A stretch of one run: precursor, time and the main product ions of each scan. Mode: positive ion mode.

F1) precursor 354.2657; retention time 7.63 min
mz 150.077 intens 100
mz 313.067 intens 3
mz 313.178 intens 22
mz 354.265 intens 32

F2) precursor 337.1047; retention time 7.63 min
mz 80.948 intens 4
mz 208.865 intens 3
mz 219.939 intens 3
mz 232.098 intens 3
mz 238.192 intens 3
mz 292.087 intens 3
mz 296.068 intens 13
mz 296.255 intens 3
mz 337.104 intens 100

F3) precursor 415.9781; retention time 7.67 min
mz 90.976 intens 1
mz 149.025 intens 1
mz 168.045 intens 9
mz 204.082 intens 1
mz 233.084 intens 22
mz 246.926 intens 2
mz 260.070 intens 10
mz 261.079 intens 31
mz 288.066 intens 14
mz 289.074 intens 7
mz 310.344 intens 1
mz 370.992 intens 2
mz 387.983 intens 2
mz 397.967 intens 3
mz 415.978 intens 100

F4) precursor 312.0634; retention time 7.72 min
mz 123.117 intens 6
mz 269.108 intens 26
mz 270.757 intens 4
mz 288.926 intens 6
mz 312.063 intens 100

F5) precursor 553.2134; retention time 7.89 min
mz 107.049 intens 67
mz 130.065 intens 7
mz 131.135 intens 3
mz 142.066 intens 4
mz 158.060 intens 17
mz 170.060 intens 100
mz 171.068 intens 7
mz 172.075 intens 5
mz 182.060 intens 11
mz 184.076 intens 16
mz 187.105 intens 4
mz 210.055 intens 10
mz 234.091 intens 16
mz 236.107 intens 45
mz 248.107 intens 16
mz 260.108 intens 5
mz 264.102 intens 28
mz 276.102 intens 80
mz 278.118 intens 19
mz 288.101 intens 6
mz 311.118 intens 6
mz 316.097 intens 24
mz 323.117 intens 4
mz 378.696 intens 3
mz 446.163 intens 5
mz 447.170 intens 13
mz 473.542 intens 4
mz 497.472 intens 3
mz 553.211 intens 52

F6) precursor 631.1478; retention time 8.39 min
mz 137.060 intens 54
mz 159.042 intens 65
mz 410.107 intens 6
mz 437.090 intens 12
mz 438.098 intens 100
mz 439.106 intens 95
mz 467.100 intens 34
mz 479.101 intens 9
mz 495.096 intens 31
mz 555.129 intens 6
mz 599.120 intens 9
mz 604.718 intens 5
mz 631.148 intens 54

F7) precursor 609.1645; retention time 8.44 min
mz 121.028 intens 4
mz 137.060 intens 100
mz 160.076 intens 4
mz 222.969 intens 3
mz 284.147 intens 3
mz 295.088 intens 4
mz 361.134 intens 9
mz 371.119 intens 4
mz 385.135 intens 7
mz 387.111 intens 5
mz 388.122 intens 6
mz 389.132 intens 16
mz 399.114 intens 4
mz 413.131 intens 12
mz 416.115 intens 10
mz 417.124 intens 40
mz 441.124 intens 43
mz 473.152 intens 20
mz 490.172 intens 9
mz 506.165 intens 5
mz 534.154 intens 5
mz 545.146 intens 4
mz 549.188 intens 15
mz 559.194 intens 4

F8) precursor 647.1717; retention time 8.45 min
mz 263.095 intens 4
mz 312.063 intens 39
mz 320.699 intens 4
mz 328.036 intens 100
mz 343.061 intens 16
mz 412.020 intens 4
mz 506.335 intens 4
mz 511.123 intens 4
mz 600.129 intens 5
mz 624.242 intens 5
mz 647.169 intens 10

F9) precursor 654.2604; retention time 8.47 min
mz 91.904 intens 3
mz 208.879 intens 3
mz 231.214 intens 3
mz 252.057 intens 3
mz 304.097 intens 12
mz 489.158 intens 3
mz 490.169 intens 8
mz 506.162 intens 4
mz 517.156 intens 6
mz 518.165 intens 16
mz 534.158 intens 99
mz 544.463 intens 3
mz 545.149 intens 7
mz 546.158 intens 16
mz 549.181 intens 60
mz 577.176 intens 100

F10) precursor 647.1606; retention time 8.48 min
mz 91.904 intens 6
mz 275.950 intens 4
mz 312.064 intens 5
mz 328.037 intens 100
mz 343.062 intens 15
mz 350.183 intens 4
mz 589.814 intens 4
mz 647.167 intens 12

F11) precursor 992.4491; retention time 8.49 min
mz 312.064 intens 100
mz 320.257 intens 2
mz 326.080 intens 7
mz 327.087 intens 10
mz 353.842 intens 2
mz 384.255 intens 15
mz 631.185 intens 32
mz 781.607 intens 2

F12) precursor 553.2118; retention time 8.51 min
mz 107.049 intens 28
mz 170.060 intens 100
mz 184.076 intens 3
mz 236.108 intens 2
mz 248.108 intens 13
mz 276.103 intens 50
mz 276.133 intens 3
mz 278.117 intens 6

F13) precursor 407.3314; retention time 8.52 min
mz 84.939 intens 3
mz 116.082 intens 4
mz 210.221 intens 5
mz 228.233 intens 22
mz 237.222 intens 4
mz 238.253 intens 11
mz 246.019 intens 4
mz 280.264 intens 23
mz 298.275 intens 100
mz 344.264 intens 20
mz 362.273 intens 40
mz 389.335 intens 5

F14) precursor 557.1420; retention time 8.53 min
mz 83.040 intens 4
mz 152.018 intens 5
mz 254.043 intens 18
mz 304.098 intens 13
mz 312.063 intens 17
mz 326.078 intens 14
mz 388.973 intens 5
mz 438.098 intens 14
mz 497.112 intens 16
mz 498.117 intens 11
mz 525.107 intens 16
mz 557.145 intens 100

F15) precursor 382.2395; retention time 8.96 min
mz 95.034 intens 5
mz 122.058 intens 3
mz 123.065 intens 2
mz 137.045 intens 10
mz 178.084 intens 11
mz 318.241 intens 84
mz 382.239 intens 100

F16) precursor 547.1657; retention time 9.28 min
mz 91.906 intens 3
mz 108.080 intens 2
mz 213.957 intens 3
mz 246.743 intens 3
mz 269.037 intens 5
mz 396.125 intens 3
mz 397.136 intens 13
mz 398.140 intens 15
mz 490.168 intens 6
mz 491.176 intens 44
mz 501.167 intens 3
mz 518.158 intens 7
mz 519.170 intens 83
mz 529.483 intens 4
mz 540.703 intens 3
mz 547.164 intens 100

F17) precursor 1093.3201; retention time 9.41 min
mz 397.134 intens 4
mz 398.141 intens 5
mz 425.129 intens 2
mz 490.167 intens 3
mz 491.175 intens 17
mz 517.155 intens 4
mz 518.161 intens 9
mz 519.170 intens 43
mz 546.157 intens 36
mz 547.164 intens 100

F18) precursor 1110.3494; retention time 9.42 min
mz 397.131 intens 3
mz 398.141 intens 4
mz 491.176 intens 22
mz 519.170 intens 49
mz 547.166 intens 100

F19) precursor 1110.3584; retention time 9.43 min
mz 397.132 intens 3
mz 398.142 intens 5
mz 491.176 intens 20
mz 519.170 intens 58
mz 547.165 intens 100

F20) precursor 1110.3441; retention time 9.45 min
mz 76.898 intens 3
mz 91.903 intens 4
mz 91.908 intens 4
mz 94.048 intens 3
mz 104.060 intens 3
mz 186.791 intens 3
mz 398.143 intens 4
mz 453.067 intens 4
mz 491.177 intens 21
mz 519.170 intens 54
mz 547.166 intens 100
mz 1038.178 intens 4
mz 1085.286 intens 4

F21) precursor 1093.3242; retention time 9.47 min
mz 91.904 intens 2
mz 397.135 intens 2
mz 398.144 intens 5
mz 489.157 intens 2
mz 491.176 intens 22
mz 518.161 intens 7
mz 519.170 intens 46
mz 546.158 intens 26
mz 547.164 intens 100

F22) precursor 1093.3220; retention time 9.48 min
mz 397.135 intens 4
mz 398.142 intens 5
mz 425.133 intens 2
mz 489.489 intens 2
mz 491.177 intens 17
mz 517.151 intens 3
mz 518.160 intens 6
mz 519.171 intens 53
mz 546.157 intens 24
mz 547.164 intens 100

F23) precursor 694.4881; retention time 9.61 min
mz 110.148 intens 6
mz 113.059 intens 7
mz 140.896 intens 5
mz 147.092 intens 6
mz 213.110 intens 6
mz 294.316 intens 6
mz 313.274 intens 13
mz 398.755 intens 7
mz 417.297 intens 9
mz 458.384 intens 8
mz 497.345 intens 17
mz 552.534 intens 6
mz 606.901 intens 6
mz 607.418 intens 100
mz 694.483 intens 48

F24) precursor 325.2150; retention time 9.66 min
mz 79.054 intens 3
mz 81.070 intens 4
mz 91.054 intens 2
mz 93.070 intens 10
mz 95.049 intens 10
mz 95.086 intens 11
mz 97.065 intens 3
mz 105.070 intens 7
mz 107.086 intens 7
mz 109.065 intens 4
mz 109.101 intens 6
mz 119.086 intens 5
mz 121.065 intens 6
mz 121.101 intens 7
mz 123.080 intens 4
mz 131.086 intens 2
mz 133.065 intens 10
mz 133.101 intens 5
mz 135.080 intens 2
mz 135.117 intens 3
mz 137.096 intens 8
mz 139.112 intens 6
mz 145.101 intens 5
mz 147.080 intens 3
mz 147.117 intens 5
mz 149.133 intens 2
mz 157.102 intens 2
mz 159.117 intens 3
mz 163.112 intens 3
mz 185.132 intens 3
mz 187.112 intens 4
mz 191.143 intens 3
mz 197.133 intens 2
mz 203.143 intens 8
mz 215.143 intens 5
mz 325.214 intens 100

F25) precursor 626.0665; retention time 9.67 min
mz 80.019 intens 1
mz 153.864 intens 1
mz 396.126 intens 2
mz 400.118 intens 2
mz 425.138 intens 2
mz 488.149 intens 2
mz 489.154 intens 2
mz 505.034 intens 2
mz 516.144 intens 3
mz 517.153 intens 2
mz 569.068 intens 6
mz 570.077 intens 9
mz 581.070 intens 3
mz 597.062 intens 12
mz 598.073 intens 21
mz 609.061 intens 2
mz 626.066 intens 100

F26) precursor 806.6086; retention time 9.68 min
mz 82.041 intens 4
mz 144.102 intens 16
mz 236.150 intens 67
mz 289.216 intens 9
mz 358.959 intens 4
mz 482.382 intens 10
mz 500.395 intens 16
mz 506.348 intens 9
mz 520.367 intens 5
mz 524.358 intens 30
mz 525.080 intens 4
mz 591.730 intens 4
mz 788.604 intens 100
mz 806.599 intens 43

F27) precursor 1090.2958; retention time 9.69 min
mz 488.150 intens 2
mz 489.159 intens 13
mz 490.164 intens 9
mz 501.160 intens 3
mz 516.147 intens 2
mz 517.154 intens 10
mz 518.161 intens 12
mz 528.147 intens 6
mz 529.152 intens 5
mz 544.143 intens 5
mz 545.150 intens 54
mz 546.155 intens 100

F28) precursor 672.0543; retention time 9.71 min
mz 95.086 intens 1
mz 153.092 intens 2
mz 236.150 intens 3
mz 292.235 intens 1
mz 390.236 intens 1
mz 396.125 intens 2
mz 397.134 intens 2
mz 400.124 intens 2
mz 425.129 intens 3
mz 460.152 intens 1
mz 461.163 intens 1
mz 470.138 intens 1
mz 488.149 intens 4
mz 489.157 intens 3
mz 500.151 intens 2
mz 508.844 intens 1
mz 515.148 intens 1
mz 516.145 intens 3
mz 517.155 intens 3
mz 526.017 intens 1
mz 545.143 intens 1
mz 551.026 intens 1
mz 585.775 intens 1
mz 594.072 intens 1
mz 615.057 intens 3
mz 616.064 intens 4
mz 627.055 intens 3
mz 643.052 intens 11
mz 644.058 intens 18
mz 653.482 intens 2
mz 654.489 intens 4
mz 655.055 intens 2
mz 672.054 intens 100

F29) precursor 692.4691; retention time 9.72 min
mz 81.070 intens 3
mz 83.086 intens 3
mz 85.028 intens 3
mz 91.902 intens 3
mz 95.086 intens 7
mz 109.101 intens 5
mz 113.060 intens 4
mz 159.852 intens 2
mz 211.094 intens 17
mz 330.847 intens 2
mz 417.301 intens 7
mz 460.134 intens 3
mz 537.490 intens 3
mz 551.503 intens 17
mz 589.405 intens 8
mz 605.403 intens 100
mz 620.088 intens 2
mz 633.394 intens 5
mz 692.472 intens 39

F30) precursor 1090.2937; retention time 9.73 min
mz 91.904 intens 4
mz 155.176 intens 4
mz 161.837 intens 3
mz 184.887 intens 3
mz 322.077 intens 4
mz 325.350 intens 4
mz 373.865 intens 4
mz 404.942 intens 4
mz 489.157 intens 9
mz 505.808 intens 4
mz 517.154 intens 11
mz 518.160 intens 10
mz 528.147 intens 5
mz 529.147 intens 8
mz 544.143 intens 8
mz 545.149 intens 48
mz 546.156 intens 100
mz 613.211 intens 5

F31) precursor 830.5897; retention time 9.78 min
mz 86.097 intens 13
mz 91.054 intens 3
mz 100.112 intens 3
mz 125.000 intens 6
mz 184.073 intens 100
mz 520.359 intens 3
mz 546.380 intens 3
mz 743.538 intens 6
mz 830.589 intens 43

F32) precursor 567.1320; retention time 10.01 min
mz 81.070 intens 2
mz 91.902 intens 4
mz 91.907 intens 4
mz 133.102 intens 5
mz 145.101 intens 4
mz 252.770 intens 3
mz 477.266 intens 4
mz 503.248 intens 4
mz 549.250 intens 7
mz 567.133 intens 100

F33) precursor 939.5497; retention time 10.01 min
mz 142.044 intens 2
mz 314.277 intens 2
mz 494.508 intens 2
mz 497.181 intens 16
mz 515.192 intens 2
mz 548.400 intens 3
mz 556.196 intens 100
mz 569.203 intens 8
mz 580.425 intens 3
mz 585.247 intens 11
mz 629.224 intens 68
mz 661.254 intens 5
mz 771.666 intens 2
mz 786.852 intens 2

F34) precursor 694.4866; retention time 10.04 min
mz 81.070 intens 4
mz 95.086 intens 5
mz 115.087 intens 6
mz 116.070 intens 2
mz 140.068 intens 30
mz 197.116 intens 2
mz 211.094 intens 4
mz 236.148 intens 3
mz 291.157 intens 2
mz 309.168 intens 3
mz 313.273 intens 3
mz 377.306 intens 4
mz 417.299 intens 2
mz 458.385 intens 9
mz 553.509 intens 2
mz 573.413 intens 100
mz 577.408 intens 15
mz 591.424 intens 31
mz 607.418 intens 35
mz 635.413 intens 2
mz 694.485 intens 50

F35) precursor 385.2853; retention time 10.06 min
mz 81.070 intens 31
mz 83.086 intens 25
mz 93.070 intens 11
mz 95.086 intens 54
mz 97.101 intens 12
mz 105.070 intens 14
mz 107.086 intens 22
mz 109.101 intens 36
mz 121.101 intens 34
mz 123.117 intens 28
mz 125.035 intens 100
mz 135.117 intens 20
mz 137.132 intens 20
mz 149.133 intens 50
mz 163.149 intens 33
mz 167.082 intens 17
mz 191.179 intens 24
mz 193.098 intens 54
mz 207.113 intens 24
mz 237.160 intens 19
mz 247.242 intens 12
mz 315.206 intens 16
mz 322.735 intens 12
mz 324.326 intens 52
mz 367.272 intens 17
mz 367.331 intens 16

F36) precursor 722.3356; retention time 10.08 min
mz 107.085 intens 1
mz 364.261 intens 1
mz 385.134 intens 2
mz 499.170 intens 1
mz 511.170 intens 2
mz 527.164 intens 5
mz 528.208 intens 6
mz 539.202 intens 2
mz 540.206 intens 3
mz 556.203 intens 17
mz 557.210 intens 3
mz 568.241 intens 1
mz 580.238 intens 2
mz 584.197 intens 66
mz 585.203 intens 2
mz 596.232 intens 1
mz 609.276 intens 5
mz 624.228 intens 28
mz 625.273 intens 13
mz 653.268 intens 34
mz 722.338 intens 100

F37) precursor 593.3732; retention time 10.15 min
mz 97.029 intens 100
mz 137.046 intens 79
mz 161.027 intens 3
mz 179.038 intens 3
mz 415.344 intens 12

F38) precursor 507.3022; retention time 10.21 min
mz 97.029 intens 100
mz 104.968 intens 4
mz 122.979 intens 2
mz 138.974 intens 3
mz 164.989 intens 5
mz 195.000 intens 27
mz 219.000 intens 3
mz 237.011 intens 16
mz 507.303 intens 90

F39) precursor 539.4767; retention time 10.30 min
mz 81.070 intens 3
mz 95.086 intens 7
mz 107.086 intens 4
mz 133.101 intens 5
mz 208.058 intens 4
mz 250.850 intens 3
mz 293.062 intens 3
mz 299.090 intens 4
mz 319.224 intens 3
mz 364.667 intens 3
mz 395.223 intens 7
mz 409.237 intens 5
mz 410.247 intens 4
mz 424.265 intens 4
mz 438.276 intens 10
mz 439.286 intens 45
mz 451.246 intens 6
mz 467.315 intens 6
mz 495.239 intens 4
mz 510.260 intens 8
mz 511.307 intens 100
mz 521.397 intens 41

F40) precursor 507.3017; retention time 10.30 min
mz 97.029 intens 100
mz 104.968 intens 4
mz 138.974 intens 3
mz 164.989 intens 5
mz 195.000 intens 27
mz 219.000 intens 3
mz 237.010 intens 15
mz 507.302 intens 89

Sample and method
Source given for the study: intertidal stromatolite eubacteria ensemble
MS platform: Q Exactive
Preparation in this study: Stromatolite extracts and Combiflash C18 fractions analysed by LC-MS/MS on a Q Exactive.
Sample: material: stromatolite; flag: 3; setting: intertidal pool
Title: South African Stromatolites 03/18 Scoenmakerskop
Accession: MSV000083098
